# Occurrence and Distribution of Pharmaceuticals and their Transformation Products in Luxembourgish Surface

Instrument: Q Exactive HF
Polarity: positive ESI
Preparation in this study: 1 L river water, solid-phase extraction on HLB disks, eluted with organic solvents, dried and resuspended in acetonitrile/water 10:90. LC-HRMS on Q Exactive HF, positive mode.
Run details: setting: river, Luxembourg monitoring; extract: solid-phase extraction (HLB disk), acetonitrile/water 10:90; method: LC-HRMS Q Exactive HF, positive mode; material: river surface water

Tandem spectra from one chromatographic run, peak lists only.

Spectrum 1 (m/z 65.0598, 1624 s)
50.9983, 100
53.7229, 86
56.2592, 83

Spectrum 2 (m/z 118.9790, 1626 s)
56.9424, 5
72.9372, 5
90.9478, 10
91.0543, 100
104.9635, 15

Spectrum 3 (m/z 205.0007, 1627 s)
61.0108, 17
116.9663, 5
130.9819, 40
144.9976, 66
159.0133, 9
162.9539, 4
176.9697, 13
190.9853, 100
205.0010, 21

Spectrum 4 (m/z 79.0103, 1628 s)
61.0108, 34
62.0186, 8
63.9979, 100

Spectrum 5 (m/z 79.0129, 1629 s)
61.0108, 34
62.0187, 9
63.9979, 100

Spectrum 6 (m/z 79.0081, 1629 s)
61.0109, 34
62.0187, 8
63.9979, 100

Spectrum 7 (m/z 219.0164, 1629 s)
130.9820, 7
144.9977, 27
159.0133, 100
173.0290, 6
219.0168, 12

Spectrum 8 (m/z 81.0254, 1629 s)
63.0066, 37
64.0144, 9
65.9937, 100

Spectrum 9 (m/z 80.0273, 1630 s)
53.0388, 2
62.0103, 8
62.0141, 22
63.0181, 2
63.0220, 5
63.9979, 35
64.9974, 24
65.0011, 30
80.0247, 100

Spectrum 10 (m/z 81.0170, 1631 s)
63.0066, 21
64.0145, 5
65.9937, 60
81.0171, 100

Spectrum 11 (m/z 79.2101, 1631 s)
61.0108, 35
62.0186, 8
63.9979, 100

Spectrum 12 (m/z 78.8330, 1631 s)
61.0108, 34
62.0186, 9
63.9979, 100

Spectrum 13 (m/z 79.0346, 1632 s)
61.0108, 34
62.0186, 8
63.9979, 100

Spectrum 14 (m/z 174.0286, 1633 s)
116.9663, 10
117.9663, 5
130.9820, 7
131.9534, 5
131.9817, 7
145.9970, 7
157.9969, 4
159.0134, 14
159.9850, 8
160.0141, 100
174.0287, 4

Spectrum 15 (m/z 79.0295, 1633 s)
61.0108, 34
62.0186, 8
63.9979, 100

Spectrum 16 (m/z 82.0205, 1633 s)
64.0100, 21
65.0178, 5
65.9937, 32
66.9970, 26
80.0577, 2
82.0205, 100

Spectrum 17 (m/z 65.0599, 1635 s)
55.8028, 100
57.9613, 96
60.3244, 94

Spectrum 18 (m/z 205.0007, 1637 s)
61.0109, 15
116.9665, 6
130.9820, 41
144.9977, 64
159.0134, 7
162.9540, 5
176.9698, 13
190.9854, 100
205.0011, 19

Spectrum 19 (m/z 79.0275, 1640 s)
61.0108, 34
62.0187, 8
63.9979, 100

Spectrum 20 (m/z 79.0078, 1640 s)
61.0108, 34
62.0187, 8
63.9979, 100

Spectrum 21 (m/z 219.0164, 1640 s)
130.9820, 7
144.9977, 29
159.0133, 100
173.0290, 6
219.0167, 12

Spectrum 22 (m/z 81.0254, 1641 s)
63.0066, 36
64.0145, 9
65.9937, 100

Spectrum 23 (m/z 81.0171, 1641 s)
63.0066, 22
64.0145, 5
65.9937, 61
81.0171, 100

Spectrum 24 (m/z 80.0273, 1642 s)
53.0388, 2
62.0103, 8
62.0141, 22
63.0181, 2
63.0220, 5
63.9979, 36
64.9974, 25
65.0011, 30
80.0246, 100

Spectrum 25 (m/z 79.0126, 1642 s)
61.0108, 35
62.0186, 8
63.9979, 100

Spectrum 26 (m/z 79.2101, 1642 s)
61.0108, 34
62.0187, 8
63.9979, 100

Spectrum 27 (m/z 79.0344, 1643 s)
61.0108, 34
62.0186, 8
63.9979, 100

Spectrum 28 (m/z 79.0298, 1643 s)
61.0109, 33
62.0187, 8
63.9979, 100

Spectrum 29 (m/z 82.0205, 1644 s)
64.0100, 20
65.0178, 5
65.9937, 32
66.9971, 27
80.0577, 2
82.0205, 100

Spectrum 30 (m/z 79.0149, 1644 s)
61.0109, 34
62.0187, 8
63.9979, 100
